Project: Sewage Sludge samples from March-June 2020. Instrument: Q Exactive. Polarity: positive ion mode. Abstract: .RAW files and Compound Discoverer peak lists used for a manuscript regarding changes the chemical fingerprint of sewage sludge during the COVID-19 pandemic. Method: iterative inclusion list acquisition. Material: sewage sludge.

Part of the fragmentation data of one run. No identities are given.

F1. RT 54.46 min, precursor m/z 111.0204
78.995 7
88.005 48
97.010 100
106.015 22
111.021 8

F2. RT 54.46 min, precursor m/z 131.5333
62.930 19
79.000 4
88.005 44
97.010 100
106.015 22
115.964 17
116.972 7
121.966 19

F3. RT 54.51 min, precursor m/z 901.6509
68.960 5
92.010 12
93.057 6
199.892 6
395.778 6
455.312 91
469.330 100
495.204 6
614.667 6
651.771 7
682.911 7

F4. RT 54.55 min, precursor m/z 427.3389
324.326 100
427.339 80

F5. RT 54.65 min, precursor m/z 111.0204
78.995 6
88.005 40
97.010 100
106.015 26
111.021 7

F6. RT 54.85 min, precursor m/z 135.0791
84.032 12
93.045 93
94.053 92
95.061 4
135.079 100

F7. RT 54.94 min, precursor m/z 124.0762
82.053 59
83.050 16
83.057 100

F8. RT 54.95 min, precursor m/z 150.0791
67.030 100
68.027 13
68.033 66
